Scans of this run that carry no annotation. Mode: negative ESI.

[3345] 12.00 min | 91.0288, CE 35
50.002 310
59.966 82
74.990 695
75.961 74
84.967 48
91.029 999

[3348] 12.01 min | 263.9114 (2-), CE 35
202.948 228
203.447 151
215.937 665
216.438 176
224.942 999
225.443 422
228.927 202
237.933 862
238.432 287
250.910 193
250.922 805
251.423 211
259.926 310
263.912 233

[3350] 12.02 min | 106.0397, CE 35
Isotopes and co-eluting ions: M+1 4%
59.995 11
64.018 110
65.013 154
79.029 9
106.040 999

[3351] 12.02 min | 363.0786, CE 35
102.987 174
113.008 322
115.995 119
141.003 241
153.003 399
183.014 205
195.014 880
213.025 139
219.113 287
243.036 669
273.047 999
301.904 147
327.887 191
363.078 237

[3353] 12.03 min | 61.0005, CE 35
60.992 999

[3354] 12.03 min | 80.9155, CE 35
64.018 11
65.013 38
80.916 999

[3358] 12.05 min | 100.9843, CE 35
56.995 185
58.029 297
60.992 96
63.896 108
66.920 78
67.010 90
69.920 89
70.015 89
71.013 151
73.003 94
73.028 189
74.993 999

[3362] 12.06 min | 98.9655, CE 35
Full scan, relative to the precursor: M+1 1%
62.067 856
72.934 999

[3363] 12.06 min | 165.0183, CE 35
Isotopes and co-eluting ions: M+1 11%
82.040 104
90.970 181
121.028 999
149.009 83
165.019 128

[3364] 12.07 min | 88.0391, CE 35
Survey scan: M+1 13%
54.576 56
57.525 60
63.725 51
66.992 53
69.205 65
72.188 51
72.318 56
75.506 59
86.471 53
88.039 999

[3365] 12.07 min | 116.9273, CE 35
59.013 26
63.091 8
66.097 8
70.018 11
73.028 173
80.086 10
90.008 72
90.970 15
99.008 18
99.925 193
116.927 999

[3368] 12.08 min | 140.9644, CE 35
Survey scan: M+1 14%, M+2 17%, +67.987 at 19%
63.961 49
74.993 999

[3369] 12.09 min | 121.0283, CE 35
50.021 70
65.013 122
65.997 163
93.033 223
94.992 177
121.028 999

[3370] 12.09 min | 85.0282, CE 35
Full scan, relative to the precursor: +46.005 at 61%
59.976 110
68.955 226
85.028 999

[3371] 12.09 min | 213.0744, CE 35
63.961 102
64.969 215
65.968 15
92.049 29
93.053 37
136.043 25
137.046 19
141.001 39
142.004 45
147.100 76
148.112 15
149.115 127
157.015 21
213.078 999

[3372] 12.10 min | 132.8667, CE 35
65.013 29
74.993 335
91.029 30
93.000 107
106.040 34
132.867 999

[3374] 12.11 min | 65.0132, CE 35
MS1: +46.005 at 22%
64.005 24
64.969 15
64.988 5
65.013 999

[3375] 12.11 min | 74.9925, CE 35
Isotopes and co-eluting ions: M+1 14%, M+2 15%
74.993 999

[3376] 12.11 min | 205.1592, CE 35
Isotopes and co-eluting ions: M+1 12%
74.992 6
205.159 999

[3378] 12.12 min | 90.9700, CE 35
50.002 34
59.966 8
74.990 85
87.074 6
90.970 999

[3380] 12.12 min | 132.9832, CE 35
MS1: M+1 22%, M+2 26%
65.013 10
67.029 5
74.993 80
82.040 6
91.029 11
93.000 25
106.040 13
132.983 999

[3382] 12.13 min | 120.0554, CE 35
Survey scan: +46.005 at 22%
61.987 85
65.013 32
78.960 18
79.029 42
120.056 999

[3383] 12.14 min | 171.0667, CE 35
74.993 480
85.065 39
90.970 151
91.029 42
111.044 52
111.080 47
129.055 106
131.996 35
132.056 82
132.983 999
133.984 44
146.035 39
154.947 405
154.959 60

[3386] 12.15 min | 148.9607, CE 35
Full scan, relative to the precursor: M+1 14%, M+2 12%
74.993 584
148.961 999

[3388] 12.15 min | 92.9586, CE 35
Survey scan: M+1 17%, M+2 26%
61.061 58
65.013 606
65.038 156
65.997 300
73.010 472
74.989 187
88.973 54
89.861 62
90.970 187
92.959 999

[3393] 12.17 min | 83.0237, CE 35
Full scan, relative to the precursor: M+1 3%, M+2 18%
52.064 6
55.018 5
65.013 8
66.958 24
68.000 6
81.033 8
83.024 999

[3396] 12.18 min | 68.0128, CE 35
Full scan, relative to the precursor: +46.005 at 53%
50.002 386
65.997 30
68.013 999

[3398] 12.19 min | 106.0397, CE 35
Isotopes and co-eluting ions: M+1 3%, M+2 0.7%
59.995 12
64.018 102
65.013 148
79.029 7
106.040 999

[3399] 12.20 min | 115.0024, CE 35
57.931 31
59.013 35
71.013 999
71.049 143
73.040 65
74.993 206
80.984 32
115.002 42

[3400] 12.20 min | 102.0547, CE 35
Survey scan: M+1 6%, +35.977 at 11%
50.943 19
58.054 19
73.028 81
74.993 25
75.993 28
84.044 27
92.891 20
102.055 999

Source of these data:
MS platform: Q Exactive
Study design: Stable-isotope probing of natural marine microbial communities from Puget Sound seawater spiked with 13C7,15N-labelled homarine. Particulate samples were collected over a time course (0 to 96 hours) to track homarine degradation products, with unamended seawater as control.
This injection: time: 96 hours; treatment: 13C7,15N-labelled homarine; latitude and longitude as deposited: 48.15 N, 123.01 W; material: marine particulate matter on filter; method: HILIC negative mode DDA; setting: Puget Sound seawater, 8 m depth, summer; dose: 90 nM
Data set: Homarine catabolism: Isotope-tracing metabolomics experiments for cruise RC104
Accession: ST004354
